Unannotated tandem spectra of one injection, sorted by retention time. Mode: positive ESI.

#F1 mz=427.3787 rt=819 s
{peak 88.1120 / 6.5 | peak 102.1292 / 7.0 | peak 104.9928 / 11.3 | peak 121.1019 / 3.0 | peak 139.1097 / 8.1 | peak 185.1164 / 25.4 | peak 262.9796 / 75.5 | peak 280.9926 / 3.5 | peak 323.0266 / 5.6 | peak 341.0433 / 6.4 | peak 344.9836 / 100.0 | peak 357.0556 / 5.2 | peak 366.9304 / 4.0 | peak 366.9497 / 12.6 | peak 366.9750 / 6.0 | peak 367.0034 / 4.0 | peak 427.3783 / 20.0}

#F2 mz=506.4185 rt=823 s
{peak 88.1131 / 19.8 | peak 102.1290 / 3.3 | peak 116.1435 / 100.0 | peak 506.4190 / 27.9}

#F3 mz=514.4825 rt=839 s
{peak 88.1129 / 100.0 | peak 102.1259 / 3.8 | peak 325.2412 / 31.0 | peak 327.2517 / 26.9 | peak 353.2699 / 67.3 | peak 355.2856 / 29.8 | peak 402.0956 / 5.6 | peak 454.1572 / 5.9 | peak 479.3886 / 8.1 | peak 514.4800 / 65.4}

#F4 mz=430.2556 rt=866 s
{peak 88.1128 / 100.0 | peak 102.1297 / 8.2 | peak 327.2448 / 3.3 | peak 333.3087 / 6.0 | peak 385.9857 / 4.7 | peak 413.2960 / 6.1 | peak 430.2527 / 94.2}

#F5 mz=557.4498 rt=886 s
{peak 59.0634 / 42.0 | peak 88.1123 / 1.6 | peak 167.0802 / 2.5 | peak 167.1172 / 3.8 | peak 167.1553 / 3.3 | peak 220.9731 / 1.4 | peak 345.0228 / 1.4 | peak 387.0392 / 1.4 | peak 393.0151 / 1.4 | peak 413.2621 / 4.5 | peak 452.9763 / 4.1 | peak 455.2750 / 2.1 | peak 470.2735 / 2.1 | peak 470.9670 / 1.6 | peak 478.9148 / 1.6 | peak 479.2337 / 3.2 | peak 479.2592 / 2.1 | peak 496.9708 / 6.0 | peak 497.1309 / 5.4 | peak 497.2046 / 4.9 | peak 497.2417 / 1.6 | peak 497.2653 / 1.4 | peak 497.4368 / 1.6 | peak 513.0332 / 2.2 | peak 540.4198 / 4.5 | peak 557.4520 / 100.0}

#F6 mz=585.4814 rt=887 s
{peak 59.0628 / 22.8 | peak 88.1125 / 2.9 | peak 195.1863 / 3.8 | peak 244.0193 / 1.6 | peak 344.9874 / 2.6 | peak 413.2640 / 9.1 | peak 413.2897 / 2.8 | peak 419.1344 / 2.1 | peak 420.9656 / 4.2 | peak 421.0624 / 2.8 | peak 425.1747 / 2.1 | peak 459.2351 / 5.2 | peak 465.0849 / 3.0 | peak 465.2203 / 2.2 | peak 481.0251 / 3.0 | peak 481.2464 / 9.8 | peak 489.2504 / 6.1 | peak 496.3074 / 2.3 | peak 498.2815 / 6.9 | peak 503.1585 / 3.1 | peak 508.3365 / 13.2 | peak 521.3253 / 2.4 | peak 524.8162 / 3.2 | peak 525.1039 / 5.9 | peak 525.1318 / 3.2 | peak 525.1639 / 2.4 | peak 525.1844 / 5.5 | peak 525.2657 / 1.6 | peak 525.2899 / 2.4 | peak 525.3110 / 1.6 | peak 526.3611 / 6.3 | peak 566.8898 / 1.6 | peak 568.3962 / 5.7 | peak 568.4770 / 3.3 | peak 585.4855 / 100.0}

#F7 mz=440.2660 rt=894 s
{peak 57.0712 / 5.6 | peak 71.0871 / 14.6 | peak 88.1136 / 10.5 | peak 99.0066 / 4.9 | peak 102.1288 / 5.0 | peak 113.1346 / 13.2 | peak 180.9794 / 100.0 | peak 198.9919 / 55.9 | peak 215.9571 / 3.6 | peak 256.9640 / 47.7 | peak 259.9375 / 36.0 | peak 311.1194 / 37.2 | peak 319.9938 / 4.4 | peak 338.9654 / 9.1 | peak 356.9763 / 4.7 | peak 379.9538 / 9.7 | peak 379.9785 / 9.7 | peak 395.9637 / 14.8 | peak 423.2363 / 58.6 | peak 440.2676 / 85.8}

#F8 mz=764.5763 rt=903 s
{peak 88.1141 / 1.6 | peak 102.1283 / 10.8 | peak 413.2720 / 3.6 | peak 414.2581 / 1.9 | peak 579.5363 / 42.4 | peak 617.1778 / 1.5 | peak 660.1662 / 1.4 | peak 683.3182 / 2.9 | peak 685.2841 / 1.8 | peak 704.3031 / 1.4 | peak 762.1100 / 1.6 | peak 764.5701 / 100.0}

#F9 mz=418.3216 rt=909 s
{peak 155.1429 / 5.2 | peak 201.1479 / 5.4 | peak 229.1421 / 10.1 | peak 229.1789 / 32.7 | peak 257.1736 / 9.4 | peak 257.2100 / 7.5 | peak 383.3149 / 100.0 | peak 401.3275 / 6.5}

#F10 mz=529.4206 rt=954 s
{peak 59.0629 / 42.3 | peak 88.1178 / 1.4 | peak 102.1270 / 5.6 | peak 139.1220 / 16.0 | peak 413.2643 / 8.2 | peak 424.9964 / 5.2 | peak 469.1095 / 4.4 | peak 469.2137 / 4.4 | peak 511.2788 / 2.3 | peak 529.4200 / 100.0}

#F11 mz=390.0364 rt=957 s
{peak 57.0715 / 5.6 | peak 127.1107 / 4.0 | peak 201.1473 / 18.7 | peak 229.1811 / 24.5 | peak 264.0214 / 9.8 | peak 271.9373 / 6.8 | peak 289.9493 / 3.7 | peak 294.9090 / 6.6 | peak 312.9341 / 3.9 | peak 329.8988 / 8.0 | peak 346.0204 / 15.9 | peak 348.9868 / 3.1 | peak 355.2521 / 3.1 | peak 355.2841 / 100.0 | peak 373.2869 / 9.6}

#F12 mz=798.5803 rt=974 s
{peak 149.0226 / 18.5 | peak 167.0341 / 6.4 | peak 261.1477 / 3.6 | peak 279.1594 / 8.3 | peak 391.2844 / 100.0 | peak 408.3137 / 3.2 | peak 798.5864 / 12.5}

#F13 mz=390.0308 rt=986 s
{peak 57.0722 / 5.4 | peak 127.1111 / 6.5 | peak 155.1419 / 4.2 | peak 201.1486 / 27.0 | peak 221.9650 / 3.0 | peak 229.1421 / 9.8 | peak 229.1790 / 28.3 | peak 264.0190 / 4.4 | peak 271.9368 / 16.3 | peak 285.9879 / 4.6 | peak 289.9524 / 5.2 | peak 294.9064 / 4.7 | peak 303.9736 / 12.5 | peak 329.8952 / 8.6 | peak 346.0277 / 13.9 | peak 348.9865 / 7.6 | peak 355.0720 / 5.1 | peak 355.2822 / 100.0 | peak 355.3190 / 3.8}

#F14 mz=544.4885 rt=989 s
{peak 127.1117 / 3.8 | peak 155.1426 / 5.9 | peak 327.2527 / 8.1 | peak 355.2843 / 100.0 | peak 383.3154 / 67.6}

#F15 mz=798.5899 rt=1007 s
{peak 149.0231 / 19.4 | peak 167.0335 / 6.8 | peak 261.1472 / 3.6 | peak 279.1593 / 7.7 | peak 391.2831 / 100.0 | peak 408.3085 / 3.2 | peak 798.5905 / 14.2}

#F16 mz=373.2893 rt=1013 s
{peak 59.0629 / 4.5 | peak 98.9749 / 7.5 | peak 104.9909 / 4.2 | peak 166.9522 / 3.1 | peak 201.1486 / 10.7 | peak 229.1787 / 8.8 | peak 245.2268 / 4.8 | peak 247.0431 / 4.6 | peak 263.2374 / 8.9 | peak 268.9740 / 8.4 | peak 269.0029 / 5.9 | peak 270.9745 / 14.1 | peak 271.9403 / 100.0 | peak 286.9986 / 5.8 | peak 289.9508 / 33.5 | peak 290.9438 / 7.3 | peak 312.9713 / 6.4 | peak 313.0647 / 3.0 | peak 329.0465 / 6.5 | peak 355.2841 / 41.3 | peak 356.1135 / 14.2}

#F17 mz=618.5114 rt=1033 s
{peak 88.1136 / 37.4 | peak 102.1277 / 1.3 | peak 228.2687 / 33.2 | peak 413.2604 / 16.9 | peak 413.2746 / 5.1 | peak 558.2258 / 7.8 | peak 577.3358 / 9.0 | peak 577.3461 / 4.0 | peak 618.5113 / 100.0}

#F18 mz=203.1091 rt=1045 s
{peak 82.9985 / 62.8 | peak 84.0016 / 7.7 | peak 95.0612 / 10.5 | peak 96.0691 / 17.3 | peak 101.0085 / 100.0 | peak 101.9509 / 21.8 | peak 101.9712 / 7.9 | peak 102.9681 / 23.7 | peak 109.0750 / 7.2 | peak 111.0068 / 5.7 | peak 119.0187 / 22.9 | peak 123.0541 / 6.6 | peak 125.0273 / 8.4 | peak 125.0713 / 35.2 | peak 125.9528 / 5.4 | peak 139.0819 / 9.2 | peak 142.9750 / 6.8 | peak 143.0210 / 15.1 | peak 143.0349 / 26.2 | peak 143.0553 / 56.6 | peak 143.9639 / 12.2 | peak 144.0329 / 15.8 | peak 155.0817 / 24.6 | peak 161.0305 / 8.0 | peak 161.0662 / 35.7 | peak 161.9692 / 13.4 | peak 162.0040 / 10.3 | peak 167.0810 / 41.1 | peak 167.9693 / 11.7 | peak 168.1003 / 5.4 | peak 173.1063 / 8.7 | peak 184.9811 / 5.3 | peak 185.0143 / 5.7 | peak 185.0916 / 44.4 | peak 185.9726 / 9.0 | peak 186.1179 / 8.2}

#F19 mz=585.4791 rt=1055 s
{peak 59.0631 / 30.7 | peak 413.2545 / 2.1 | peak 420.9707 / 2.1 | peak 499.2037 / 2.3 | peak 508.3351 / 6.9 | peak 541.1818 / 1.6 | peak 585.4836 / 100.0}

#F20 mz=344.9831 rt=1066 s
{peak 104.9924 / 24.9 | peak 138.9668 / 4.5 | peak 180.9777 / 9.8 | peak 181.0146 / 12.5 | peak 199.0246 / 12.1 | peak 262.9810 / 100.0 | peak 328.0811 / 13.9 | peak 344.9847 / 84.1}

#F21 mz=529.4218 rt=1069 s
{peak 59.0622 / 51.9 | peak 139.1234 / 6.5 | peak 338.9779 / 2.9 | peak 368.2856 / 4.6 | peak 381.0270 / 14.6 | peak 399.0375 / 4.7 | peak 529.4192 / 100.0}

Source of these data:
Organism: Homo sapiens
Method: positive mode
Clinical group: proliferative diabetic retinopathy
Material: vitreous body
Data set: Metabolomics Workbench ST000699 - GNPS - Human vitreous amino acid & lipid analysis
